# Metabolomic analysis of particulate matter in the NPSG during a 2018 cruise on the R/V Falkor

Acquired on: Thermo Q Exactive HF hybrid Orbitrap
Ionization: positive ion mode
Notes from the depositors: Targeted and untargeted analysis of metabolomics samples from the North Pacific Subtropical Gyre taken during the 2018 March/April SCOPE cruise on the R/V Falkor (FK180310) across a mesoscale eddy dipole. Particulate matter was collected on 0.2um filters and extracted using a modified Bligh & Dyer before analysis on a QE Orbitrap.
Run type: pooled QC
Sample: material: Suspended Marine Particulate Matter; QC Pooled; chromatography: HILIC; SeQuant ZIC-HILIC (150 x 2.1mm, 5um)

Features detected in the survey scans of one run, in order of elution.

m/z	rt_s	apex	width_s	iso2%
376.859	11	1.4e5	15	-
353.236	11	1.4e5	24	-
436.254	11	1.3e5	33	-
399.199	11	9.4e4	107	-
274.201	12	2.6e5	30	-
420.259	12	2.2e5	62	-
570.809	12	2.0e5	29	-
269.137	12	2.0e5	434	-
332.243	12	1.4e5	46	-
151.112	12	1.2e5	4	-
262.201	12	1.2e5	12	-
107.086	12	1.2e5	5	-
283.153	12	1.1e5	6	-
97.992	12	1.1e5	5	-
465.847	12	1.0e5	13	-
234.134	12	7.3e4	11	-
376.233	13	2.7e5	95	-
128.577	13	2.2e5	21	-
129.332	13	1.9e5	32	-
267.121	13	1.6e5	115	-
232.155	13	1.6e5	20	-
151.087	13	1.5e5	465	-
313.163	13	1.5e5	115	-
402.249	13	1.2e5	53	-
164.921	13	1.1e5	30	-
239.089	13	1.0e5	6	-
60.064	13	8.7e4	14	-
118.123	13	8.0e4	8	-
136.076	14	1.8e5	23	-
334.865	14	1.1e5	21	-
120.941	14	8.0e4	5	-
318.228	15	2.6e5	53	-
149.014	15	2.0e5	17	-
237.110	15	1.5e5	29	-
406.280	15	1.4e5	53	-
374.857	15	1.3e5	21	-
358.222	15	1.1e5	26	-
350.254	15	1.1e5	51	-
135.080	15	1.1e5	5	-
410.238	15	8.6e4	6	-
332.207	16	3.1e5	59	-
102.128	16	1.4e5	35	-
542.857	16	1.1e5	22	-
502.814	16	9.7e4	8	-
213.112	16	9.6e4	4	-
204.913	16	9.0e4	8	-
338.217	16	8.8e4	7	-
286.165	16	7.6e4	15	-
314.196	16	7.6e4	8	-
209.973	17	2.2e5	28	-
104.009	17	2.1e5	44	-
334.874	17	1.7e5	31	-
150.091	17	1.5e5	346	-
466.843	17	1.3e5	14	-
488.843	17	1.1e5	11	-
117.103	17	1.0e5	63	-
210.113	17	1.0e5	29	-
374.217	17	9.9e4	7	-
366.213	17	8.6e4	4	-
382.083	17	8.1e4	17	-
572.851	17	7.9e4	11	-
330.191	17	1.7e5	12	-
295.152	17	1.4e5	80	-
140.107	17	1.2e5	37	-
258.170	17	1.0e5	59	-
594.803	17	9.6e4	11	-
158.165	17	9.5e4	10	-
233.915	17	8.8e4	5	-
316.248	17	8.7e4	7	-
78.956	18	2.1e5	69	-
108.081	18	1.5e5	32	-
308.886	18	1.1e5	13	-
335.226	18	1.0e5	19	-
502.838	18	9.8e4	11	-
656.835	18	9.0e4	8	-
384.978	18	8.7e4	7	-
170.950	19	2.1e5	29	-
462.820	19	1.6e5	28	-
272.186	19	1.5e5	48	-
327.142	19	1.4e5	115	-
229.143	19	1.1e5	13	-
131.090	19	7.7e4	13	-
174.113	19	7.6e4	8	-
166.065	19	7.6e4	7	-
385.183	20	1.2e5	115	-
466.301	20	1.0e5	59	-
400.916	20	9.5e4	66	-
779.832	20	9.1e4	9	-
376.269	20	8.4e4	6	-
159.149	21	1.1e5	15	-
143.118	21	1.1e5	23	-
300.217	21	1.0e5	10	-
307.194	21	9.3e4	14	-
94.547	21	8.2e4	11	-
300.181	21	7.7e4	8	-
359.922	21	7.4e4	6	-
196.133	22	1.0e5	116	-
151.012	22	8.6e4	7	-
718.801	23	1.2e5	6	-
561.828	23	1.1e5	9	-
127.087	23	9.0e4	7	-
313.126	23	8.6e4	13	-
235.914	23	7.3e4	5	-
418.856	24	1.5e5	28	-
106.972	24	1.4e5	46	-
312.892	24	1.1e5	31	-
184.889	24	9.6e4	12	-
791.793	24	9.4e4	10	-
211.094	24	9.2e4	9	-
351.220	24	8.7e4	16	-
154.123	24	8.1e4	9	-
199.097	24	8.0e4	6	-
191.029	24	7.7e4	9	-
153.074	24	7.3e4	19	-
224.882	24	6.4e4	6	-
396.849	25	2.3e5	32	-
332.901	25	1.2e5	53	-
418.244	25	1.1e5	112	-
306.227	25	9.0e4	15	-
276.217	25	6.3e4	26	-
146.926	25	1.7e5	51	-
136.112	25	1.3e5	409	-
102.034	25	1.1e5	9	-
360.202	25	1.1e5	79	-
267.159	25	8.6e4	9	-
450.306	25	8.6e4	10	-
528.855	25	7.2e4	10	-
102.975	25	6.6e4	5	-
101.071	26	7.6e4	14	-
111.056	27	8.8e4	18	-
718.835	27	8.4e4	9	-
605.793	27	7.7e4	8	-
111.044	28	9.0e4	12	-
228.123	28	8.9e4	27	-
84.964	28	8.4e4	7	-
135.080	28	7.0e4	7	-
252.916	28	7.0e4	26	-
656.802	28	6.8e4	8	-
398.994	29	1.6e5	54	-
123.092	29	1.2e5	454	-
319.195	29	7.5e4	5	-
334.259	29	6.1e4	8	-
363.221	30	1.1e5	52	-
488.843	30	8.9e4	8	-
247.167	30	8.7e4	12	-
227.356	30	8.4e4	8	-
113.071	30	7.3e4	14	-
201.112	30	6.7e4	5	-
357.967	31	1.3e5	50	-
129.031	31	1.2e5	6	-
166.098	31	9.3e4	468	-
84.064	32	1.0e5	305	-
167.154	32	7.1e4	16	-
355.173	32	6.4e4	6	-
95.025	33	1.5e5	516	-
69.045	34	1.0e5	153	-
387.200	34	7.0e4	94	-
590.857	35	1.0e5	5	-
224.128	35	8.7e4	11	-
264.181	35	7.7e4	16	-
676.774	35	6.8e4	7	-
231.116	37	9.4e4	84	-
335.978	37	7.7e4	77	-
418.280	37	7.3e4	13	-
287.148	37	6.6e4	5	-
102.975	37	6.6e4	10	-
397.184	37	6.4e4	12	-
383.400	37	7.0e4	67	-
133.101	37	6.0e4	9	-
149.117	38	1.1e5	73	-
314.196	38	7.5e4	8	-
73.065	39	2.0e5	168	-
334.944	39	1.3e5	73	-
338.217	39	1.2e5	31	-
446.275	39	9.4e4	19	-
404.228	39	9.3e4	15	-
286.165	39	9.1e4	430	-
280.264	39	8.2e4	87	-
351.221	39	8.0e4	18	-
93.041	39	7.3e4	10	-
247.167	39	5.5e4	6	-
215.164	39	5.0e4	7	-
82.538	40	9.8e4	20	-
842.803	40	7.5e4	7	-
367.173	42	7.9e4	60	-
384.978	42	7.3e4	18	-
308.886	42	6.8e4	13	-
323.147	42	6.5e4	7	-
227.354	42	6.5e4	9	-
294.952	43	2.3e5	99	-
311.147	43	1.5e5	352	-
388.269	43	8.1e4	35	-
241.105	43	7.1e4	11	-
239.164	43	6.3e4	8	-
300.181	44	7.7e4	92	-
306.228	44	6.9e4	41	-
157.170	44	6.6e4	21	-
355.173	44	6.3e4	17	-
102.034	45	8.6e4	35	-
297.169	45	6.2e4	5	-
